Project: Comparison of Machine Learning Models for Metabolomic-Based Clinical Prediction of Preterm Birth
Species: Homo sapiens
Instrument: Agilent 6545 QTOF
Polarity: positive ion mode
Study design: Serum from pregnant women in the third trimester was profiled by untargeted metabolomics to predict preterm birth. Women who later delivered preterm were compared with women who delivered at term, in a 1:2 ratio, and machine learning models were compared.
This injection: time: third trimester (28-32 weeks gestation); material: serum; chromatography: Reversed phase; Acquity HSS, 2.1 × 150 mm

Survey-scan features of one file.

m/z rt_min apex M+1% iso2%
263.138 4.16 1.4e3 - -
201.109 4.16 1.2e3 - -
141.091 4.16 7.8e2 - -
177.100 4.16 6.8e2 - -
127.074 4.17 1.2e3 - -
112.533 4.17 7.3e2 - -
183.033 4.17 7.0e2 - -
221.128 4.17 2.4e3 13 -
753.449 4.17 1.9e3 34 -
189.050 4.17 1.6e3 - -
202.596 4.17 7.0e2 - -
205.084 4.18 1.1e3 - -
253.154 4.18 1.2e3 - -
839.449 4.18 1.0e3 - -
509.271 4.18 8.9e2 39 -
152.036 4.18 8.1e2 - -
305.146 4.18 6.4e2 - -
257.098 4.19 2.2e3 - -
207.100 4.19 1.7e3 - -
160.133 4.19 3.8e3 10 -
626.350 4.19 3.7e3 29 -
263.052 4.19 2.5e3 13 -
165.052 4.19 1.5e3 - -
114.128 4.19 1.4e3 - -
550.258 4.19 1.1e3 55 -
372.498 4.19 9.2e2 60 -
778.444 4.19 8.4e2 - -
180.065 4.20 4.4e3 9 -
202.047 4.20 2.4e3 - -
333.147 4.20 2.1e3 22 -
224.029 4.20 1.5e3 - -
155.012 4.20 9.5e2 - -
125.059 4.20 9.3e2 - -
197.115 4.20 3.5e3 13 -
714.401 4.20 6.3e2 - -
291.167 4.21 1.5e3 - -
345.178 4.21 1.1e3 - -
364.221 4.21 1.1e3 - -
193.143 4.22 2.1e3 - -
227.149 4.22 8.8e2 - -
116.550 4.22 7.2e2 - -
350.206 4.22 6.4e2 - -
191.029 4.22 6.3e2 - -
407.187 4.22 8.4e2 - -
123.080 4.23 2.8e3 - -
148.562 4.23 1.6e3 - -
301.094 4.23 1.2e3 - -
610.319 4.23 7.4e2 38 -
269.135 4.24 3.4e3 12 -
415.511 4.24 3.0e3 60 -
622.763 4.24 1.2e3 56 -
287.143 4.24 1.1e3 - -
513.302 4.24 9.4e2 - -
116.106 4.24 8.8e2 - -
312.136 4.24 8.6e2 - -
625.770 4.24 7.9e2 67 -
453.243 4.24 6.1e2 - -
811.455 4.24 3.3e3 38 -
670.376 4.24 2.9e3 - -
614.780 4.24 2.7e3 66 -
311.885 4.24 1.3e3 - -
402.862 4.24 1.2e3 73 -
217.097 4.25 3.1e3 - -
497.271 4.25 1.8e3 - -
353.490 4.25 1.4e3 59 -
166.085 4.25 8.4e2 - -
654.369 4.25 6.3e2 - -
529.730 4.25 6.3e2 - -
635.350 4.25 1.8e3 40 -
521.748 4.25 1.4e3 47 -
723.402 4.25 1.0e3 - -
136.562 4.25 6.1e2 - -
765.417 4.26 1.5e3 40 -
294.084 4.26 1.0e3 - -
668.361 4.26 8.8e2 47 -
727.436 4.26 7.2e2 - -
176.068 4.26 6.3e2 - -
348.150 4.26 6.1e2 - -
463.529 4.27 1.3e3 77 -
361.151 4.27 1.3e3 - -
686.806 4.27 1.2e3 65 -
253.141 4.27 1.0e3 - -
129.090 4.27 9.9e2 - -
671.379 4.27 9.6e2 - -
889.512 4.27 6.2e2 - -
632.300 4.27 5.0e3 67 -
751.427 4.27 2.6e3 21 -
450.880 4.27 1.0e3 - -
876.490 4.27 9.7e2 51 -
347.899 4.27 9.4e2 - -
950.517 4.27 9.0e2 53 -
175.073 4.28 1.4e3 - -
434.518 4.28 7.9e2 63 -
162.127 4.28 6.9e2 - -
768.847 4.28 6.4e2 - -
209.078 4.28 4.0e3 9 -
653.368 4.28 2.1e3 - -
705.392 4.28 1.9e3 - -
179.154 4.28 1.0e3 - -
372.219 4.28 6.9e2 43 -
643.291 4.28 6.6e2 97 -
177.051 4.29 1.4e3 - -
555.312 4.29 6.4e2 - -
498.275 4.29 6.4e2 - -
737.418 4.30 2.8e3 38 -
879.500 4.30 2.4e3 - -
208.094 4.30 1.8e3 - -
273.130 4.30 1.4e3 - -
152.070 4.30 8.8e2 - -
706.394 4.30 7.3e2 - -
712.386 4.30 6.4e2 - -
109.064 4.30 6.1e2 - -
227.088 4.30 2.6e3 13 -
169.086 4.30 2.1e3 - -
552.313 4.30 1.7e3 - -
234.110 4.31 3.9e3 11 -
215.032 4.31 1.8e3 - -
194.115 4.31 9.1e2 - -
135.080 4.31 8.6e2 - -
217.030 4.31 6.8e2 - -
175.034 4.32 3.8e3 - -
363.197 4.32 3.2e3 - -
432.278 4.32 6.7e2 - -
319.166 4.32 6.3e2 - -
271.114 4.32 1.3e3 - -
923.526 4.32 1.0e3 31 -
397.243 4.32 9.8e2 - -
109.101 4.32 7.1e2 - -
313.151 4.32 6.2e2 - -
782.447 4.33 9.0e2 - -
202.180 4.33 9.7e2 - -
254.136 4.33 8.1e2 - -
386.203 4.34 1.4e3 - -
174.068 4.34 1.1e3 - -
196.050 4.34 7.7e2 - -
214.105 4.35 2.0e3 - -
275.139 4.35 1.3e3 - -
489.222 4.35 1.2e3 65 -
862.495 4.35 2.0e3 - -
744.319 4.35 1.4e3 58 -
211.132 4.35 8.3e2 - -
376.655 4.35 8.0e2 - -
779.432 4.35 6.8e2 - -
197.078 4.36 4.5e3 9 -
781.444 4.36 2.3e3 - -
501.871 4.36 1.5e3 69 -
283.114 4.36 9.4e2 - -
114.091 4.36 1.4e3 - -
179.067 4.36 1.2e3 - -
620.339 4.36 1.1e3 - -
816.460 4.36 1.1e3 55 -
825.469 4.36 6.0e2 - -
136.075 4.37 1.1e3 - -
189.049 4.37 7.8e2 - -
247.141 4.37 7.1e2 - -
420.257 4.37 6.8e2 - -
545.268 4.38 8.0e2 59 -
583.310 4.38 6.7e2 - -
764.436 4.38 2.1e3 - -
400.219 4.38 1.5e3 - -
217.097 4.38 1.2e3 - -
166.122 4.39 2.7e3 - -
120.055 4.39 8.3e2 - -
721.387 4.39 6.0e2 - -
303.140 4.39 2.4e3 13 -
451.213 4.39 6.6e2 - -
161.057 4.40 1.0e3 - -
235.070 4.40 1.4e3 - -
427.753 4.40 6.8e2 55 -
293.083 4.41 1.5e3 - -
419.756 4.41 1.2e3 - -
377.176 4.41 8.6e2 - -
477.305 4.41 3.8e3 - -
284.146 4.41 6.5e2 - -
303.167 4.42 1.0e3 - -
739.329 4.42 8.4e2 58 -
497.773 4.43 7.2e2 - -
230.084 4.43 6.6e2 - -
609.789 4.43 1.7e3 70 -
252.066 4.43 1.1e3 - -
111.116 4.43 1.1e3 - -
663.381 4.43 9.8e2 - -
478.308 4.43 8.6e2 - -
394.167 4.44 2.2e3 36 -
183.101 4.44 1.7e3 - -
989.566 4.45 3.7e3 46 15
771.362 4.45 1.4e3 32 -
516.758 4.45 1.3e3 70 -
746.418 4.45 1.2e3 54 -
511.287 4.45 1.2e3 - -
506.276 4.45 9.6e2 53 -
263.115 4.45 2.7e3 44 -
171.099 4.45 2.1e3 - -
892.512 4.45 1.6e3 48 -
255.119 4.46 1.9e3 - -
139.075 4.46 1.1e3 - -
248.125 4.46 9.0e2 - -
253.152 4.46 7.4e2 - -
254.107 4.46 7.2e2 - -
475.791 4.46 7.2e2 69 -
